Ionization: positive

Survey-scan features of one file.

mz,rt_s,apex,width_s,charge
184.991,711,3.5e1,5,-
113.015,711,1.4e1,4,-
117.961,711,9.9e0,4,-
100.012,712,1.2e1,11,-
792.599,712,1.0e1,5,-
454.384,712,8.8e0,5,-
145.960,713,1.5e1,5,-
143.964,713,3.8e1,5,-
110.020,714,3.9e1,52,-
158.006,714,1.6e1,3,-
616.469,714,1.2e1,6,-
572.445,715,1.9e1,3,-
528.414,716,3.5e1,3,-
113.968,717,5.0e1,55,-
141.993,717,1.6e1,7,-
484.388,717,4.2e1,7,-
130.971,717,1.9e1,17,-
496.346,717,1.3e1,3,-
137.969,717,8.7e0,5,-
128.958,718,2.0e1,4,-
485.398,718,1.3e1,8,-
165.995,718,1.0e1,4,-
379.310,719,4.8e1,5,-
291.262,719,2.9e1,9,-
169.973,719,9.1e0,5,-
423.337,719,2.3e1,6,-
112.519,719,1.9e1,17,-
467.360,719,1.8e1,6,-
381.345,719,1.5e1,5,-
101.507,720,9.1e0,8,-
358.263,720,1.4e1,5,-
154.994,720,1.3e1,3,-
243.889,720,1.2e1,6,-
424.366,721,4.3e1,11,-
445.324,721,3.5e1,8,-
182.972,721,2.4e1,8,-
498.410,721,1.6e1,5,-
141.964,721,3.6e1,11,-
291.262,722,2.9e1,9,-
572.435,722,1.6e1,4,1
542.424,723,1.4e1,5,-
415.310,723,2.1e1,6,-
511.381,723,1.0e1,7,-
396.342,724,3.7e1,14,-
130.011,724,1.5e1,11,-
512.415,724,1.2e1,5,-
313.909,724,1.0e1,6,-
125.968,724,1.0e1,10,-
529.413,724,1.0e1,4,-
336.304,724,3.8e1,4,-
468.390,724,2.7e1,11,-
459.338,724,1.3e1,4,-
489.352,725,1.8e1,7,-
616.477,725,1.1e1,7,-
410.358,725,4.9e1,7,-
128.956,725,2.3e1,11,-
241.887,725,1.7e1,5,-
393.329,725,1.2e1,5,-
139.991,726,4.9e1,4,-
528.415,726,3.7e1,4,-
381.347,726,1.7e1,5,-
440.365,726,4.9e1,7,-
139.992,726,4.7e1,73,-
184.991,727,3.1e1,8,-
349.298,727,1.4e1,5,-
102.029,727,9.1e0,7,-
277.184,727,2.4e1,7,-
142.989,727,1.2e1,2,-
313.240,728,2.5e1,8,-
423.343,728,2.3e1,7,-
144.989,728,1.2e1,5,-
366.325,728,4.1e1,4,-
322.304,728,1.7e1,3,-
243.892,729,1.3e1,10,-
397.353,729,1.1e1,4,-
379.310,729,4.1e1,6,-
410.349,729,3.6e1,7,-
327.261,729,1.4e1,8,-
142.996,730,1.2e1,5,-
350.329,730,1.2e1,9,-
112.955,730,1.0e1,6,-
117.964,731,1.4e1,15,-
394.352,731,1.1e1,4,-
101.069,731,8.9e0,3,-
169.982,731,1.1e1,4,-
101.009,731,9.5e0,3,-
141.989,732,2.6e1,4,-
141.000,732,2.0e1,4,-
112.522,732,1.7e1,7,-
394.366,733,9.2e0,7,-
130.972,734,1.6e1,23,-
130.011,734,9.1e0,10,-
140.997,735,2.2e1,4,-
112.519,735,2.1e1,10,-
101.073,735,1.3e1,3,-
141.962,736,3.6e1,18,-
100.013,736,1.4e1,16,-
101.509,736,1.0e1,10,-
165.991,736,2.3e1,12,-
523.366,736,2.2e1,3,-
145.959,737,2.2e1,7,-
113.021,737,1.8e1,4,-
144.986,737,1.0e1,4,-
241.887,738,1.5e1,9,-
313.918,738,9.1e0,5,-
393.318,739,9.5e0,6,-
335.269,739,2.5e1,5,-
114.016,739,9.1e0,3,-
394.355,740,1.0e1,3,-
141.991,740,2.3e1,6,-
186.970,741,2.9e1,4,-
158.004,741,1.4e1,4,-
112.522,741,1.9e1,3,-
157.000,741,1.6e1,4,-
110.020,743,3.4e1,27,-
182.969,744,3.0e1,9,-
117.961,744,1.4e1,4,-
140.958,744,9.1e0,4,-
138.980,744,9.6e0,3,-
137.968,745,1.1e1,4,-
154.999,745,1.7e1,4,-
158.003,745,1.6e1,6,-
401.300,745,1.0e1,8,-
159.971,746,9.1e0,4,-
111.983,746,1.1e1,4,-
141.004,747,2.5e1,7,-
101.073,747,1.5e1,4,-
141.965,748,4.4e1,8,-
144.985,748,1.1e1,4,-
158.966,751,4.8e1,28,-
158.008,751,1.7e1,7,-
143.964,751,4.3e1,31,-
182.974,751,3.9e1,6,-
243.890,752,2.4e1,12,-
140.959,752,1.1e1,4,-
142.990,753,1.4e1,3,-
125.967,753,1.3e1,5,-
130.013,753,9.9e0,10,-
154.974,754,1.5e1,8,-
224.000,754,1.2e1,3,-
143.967,754,4.3e1,4,-
156.993,754,1.3e1,3,-
144.986,755,1.1e1,7,-
556.449,757,1.3e1,7,-
112.520,758,2.8e1,16,-
149.031,758,2.4e1,4,-
241.893,758,2.0e1,6,-
186.993,758,1.0e1,5,-
130.966,759,1.4e1,6,-
100.013,759,1.8e1,5,-
141.962,760,3.8e1,8,-
451.366,760,9.1e0,3,-
424.370,761,9.1e0,4,-
141.987,761,3.5e1,4,-
165.988,762,1.3e1,7,-
429.320,762,2.3e1,2,-
223.994,762,2.2e1,4,-
128.953,762,1.8e1,6,-
186.984,763,1.7e1,4,-
125.970,763,9.1e0,4,-
141.000,764,2.7e1,15,-
468.396,764,1.8e1,5,-
137.969,764,1.3e1,12,-
408.360,765,1.3e1,3,-
117.966,765,1.1e1,7,-
145.958,765,1.7e1,4,-
101.011,765,8.1e0,7,-
112.522,766,2.7e1,5,-
473.355,766,1.7e1,4,-
153.959,766,1.2e1,3,-
149.025,766,1.1e1,2,-
158.004,766,1.5e1,5,-
124.964,766,1.0e1,3,-
130.968,767,1.4e1,6,-
101.509,767,1.4e1,6,-
140.953,767,1.2e1,7,-
241.893,768,2.4e1,5,-
429.329,768,2.3e1,11,-
142.993,768,1.7e1,8,-
178.995,768,1.0e1,14,-
407.340,769,1.5e1,10,-
452.391,769,1.0e1,8,-
429.321,769,2.9e1,3,-
380.340,769,1.2e1,5,-
313.911,770,1.2e1,9,-
154.993,770,1.2e1,5,-
451.373,770,9.1e0,5,-
141.000,771,3.5e1,25,-
243.889,771,2.5e1,10,-
137.962,771,1.2e1,3,-
128.955,772,1.8e1,7,-
112.964,772,1.2e1,5,-
337.283,772,5.0e1,8,-
223.994,772,1.8e1,3,-
158.007,772,1.3e1,8,-
138.986,773,1.4e1,4,-
101.508,773,9.1e0,4,-
184.992,773,4.6e1,27,-
113.968,773,2.9e1,28,-
385.301,773,2.3e1,10,-
145.958,774,2.2e1,2,-
509.298,774,2.1e1,6,-
128.959,774,1.8e1,4,-
186.976,774,3.6e1,6,-
182.968,774,2.5e1,8,-
117.964,774,1.5e1,8,-
141.960,775,3.2e1,4,-
110.020,776,3.6e1,26,-
130.971,776,1.2e1,8,-
363.326,776,1.4e1,4,-
408.371,777,1.6e1,7,-
142.995,777,1.4e1,11,-
337.280,779,4.9e1,12,-
124.966,779,9.6e0,5,-
144.985,779,1.4e1,2,-
340.367,780,1.4e1,10,-
153.957,780,1.0e1,5,-
100.014,780,1.6e1,12,-
429.323,780,1.4e1,4,-
145.958,781,2.1e1,6,-
156.993,781,1.2e1,14,-
111.523,781,4.8e1,33,-
223.995,781,1.2e1,4,-
115.968,782,3.3e1,50,-
243.893,782,2.9e1,4,-
245.890,782,1.8e1,10,-
101.071,783,1.8e1,7,-
112.520,783,3.2e1,25,-
313.909,784,1.6e1,4,-
137.968,784,1.7e1,13,-
465.225,784,9.1e0,4,-
531.409,785,1.0e1,4,-
141.965,786,4.8e1,10,-
341.281,786,1.2e1,3,-
284.913,787,1.3e1,5,-
101.013,787,9.1e0,8,-
223.996,787,1.8e1,5,-
385.304,788,1.0e1,6,-
128.952,788,8.7e0,10,-
258.911,788,9.1e0,3,-
125.968,789,1.2e1,8,-
111.987,789,8.9e0,7,-
141.987,790,3.3e1,6,-
184.992,790,5.3e1,18,-
112.521,790,2.3e1,4,-
128.956,790,1.5e1,16,-
154.969,791,1.4e1,9,-
137.971,791,1.1e1,11,-
156.988,791,1.1e1,3,-
182.196,791,9.1e0,3,-
186.980,792,3.1e1,5,-
144.985,792,1.1e1,4,-
313.917,793,1.4e1,5,-
130.972,793,9.1e0,3,-
337.272,793,1.3e1,3,-
243.892,794,2.8e1,7,-
142.994,794,1.3e1,3,-
143.965,794,4.7e1,32,-
571.467,795,8.1e0,3,-
158.964,796,2.4e1,6,-
112.521,796,2.3e1,7,-
178.994,796,1.0e1,3,-
112.521,797,2.3e1,7,-
186.986,798,3.7e1,3,-
110.021,798,2.7e1,40,-
101.012,798,1.0e1,15,-
113.968,798,2.7e1,20,-
114.018,798,1.0e1,16,-
243.886,799,2.5e1,3,-
158.968,800,2.8e1,5,-
156.995,800,1.3e1,8,-
243.891,801,3.4e1,4,-
145.960,801,2.6e1,5,-
223.997,801,1.5e1,3,-
186.981,802,3.2e1,3,-
140.955,802,9.1e0,3,-
101.965,802,9.1e0,5,-
158.967,803,2.4e1,5,-
101.072,803,2.2e1,7,-
140.999,804,4.3e1,22,-
101.510,804,1.0e1,8,-
284.918,804,1.7e1,20,-
335.274,804,9.1e0,6,-
243.887,805,3.3e1,5,-
223.992,805,1.7e1,6,-
142.997,805,1.7e1,19,-
154.977,805,1.5e1,6,-
125.972,806,1.0e1,4,-
337.276,807,1.7e1,8,-
182.970,807,2.9e1,11,-
385.296,807,1.2e1,4,-
304.979,807,1.1e1,3,-
112.519,808,2.7e1,7,-
101.508,808,1.1e1,9,-
271.100,808,9.1e0,4,-
158.964,809,2.4e1,3,-
241.889,809,1.7e1,3,-
115.969,810,3.5e1,35,-
639.122,810,1.0e1,3,-
304.988,810,9.1e0,5,-
466.269,811,1.9e1,2,1
473.259,811,1.0e1,4,-
243.890,811,3.7e1,7,-
145.958,811,2.4e1,8,-
447.263,812,5.2e1,8,-
291.618,812,9.1e0,7,-
539.191,812,5.3e1,5,-
302.984,812,3.6e1,7,-
443.349,812,1.7e1,7,-
241.890,813,2.3e1,6,-
540.204,813,1.4e1,4,-
141.990,813,2.9e1,6,-
165.993,813,1.8e1,8,-
144.984,813,1.6e1,8,-
505.262,814,3.6e1,9,-
145.963,814,2.0e1,6,-
245.884,814,1.8e1,5,-
570.474,814,1.0e1,6,-
223.992,815,2.2e1,9,-
790.613,815,9.1e0,4,-
304.975,815,1.2e1,5,-
302.981,816,2.5e1,6,-
304.981,816,1.5e1,6,-
539.202,816,5.1e1,9,-
483.282,816,3.4e1,19,-
290.615,816,2.3e1,13,-
138.983,816,1.3e1,5,-
484.274,816,1.1e1,5,-
141.985,817,4.1e1,7,-
182.965,817,2.6e1,7,-
101.010,817,9.2e0,6,-
300.978,817,9.1e0,3,-
505.258,817,4.2e1,15,-
101.510,817,1.7e1,8,-
137.965,817,1.3e1,5,-
526.438,817,8.5e0,4,-
312.271,818,4.8e1,6,-
154.973,818,1.3e1,5,-
270.097,819,2.1e1,6,-
541.195,819,2.0e1,13,-
137.972,819,1.1e1,6,-
145.956,820,2.4e1,3,-
447.258,820,5.1e1,8,1
313.915,820,1.0e1,4,-
117.957,820,9.1e0,4,-
290.611,821,2.1e1,4,-
834.621,821,1.2e1,4,-
300.987,821,1.1e1,5,-
165.990,822,1.7e1,6,-
140.965,822,1.2e1,6,-
271.099,823,1.4e1,4,-
114.016,823,1.2e1,8,-
156.995,823,9.1e0,4,-
158.970,823,2.6e1,5,-
536.194,823,1.4e1,5,-
337.268,823,1.0e1,3,-
291.607,823,1.0e1,3,-
506.269,824,1.1e1,4,-
685.143,824,8.2e0,5,-
465.271,824,4.9e1,7,-
312.267,824,4.2e1,5,-
270.105,824,2.3e1,6,-
302.986,825,2.2e1,8,-
223.992,826,2.2e1,14,-
290.616,826,1.9e1,3,-
165.994,826,1.8e1,4,-
144.987,826,1.0e1,5,-
186.984,826,2.5e1,4,-
448.249,826,1.9e1,3,-
399.312,826,1.5e1,4,-
614.484,826,1.2e1,4,-
564.554,827,1.2e1,6,-
790.611,827,1.0e1,4,-
336.329,827,1.6e1,4,-
790.589,827,1.2e1,5,-
113.969,828,1.8e1,8,-
100.960,828,1.0e1,9,-
487.363,829,1.0e1,6,-
270.100,829,1.7e1,3,-
540.190,829,1.0e1,5,-
408.375,829,9.1e0,6,-
702.544,830,1.5e1,3,-
114.020,830,9.1e0,6,-
312.264,831,1.9e1,3,-
101.011,831,1.0e1,8,-
445.323,831,8.9e0,4,-
143.964,831,5.4e1,20,-
790.598,831,1.1e1,3,-
137.969,832,1.5e1,19,-
156.995,832,1.1e1,6,-
438.397,832,1.0e1,4,-
399.324,833,1.1e1,3,-
140.959,833,1.1e1,6,-
143.963,834,5.0e1,4,-
182.966,834,2.9e1,8,-
142.993,834,2.1e1,8,-
112.520,834,4.6e1,28,-
117.961,835,1.6e1,8,-
336.317,835,1.1e1,4,-
167.990,836,9.1e0,6,-
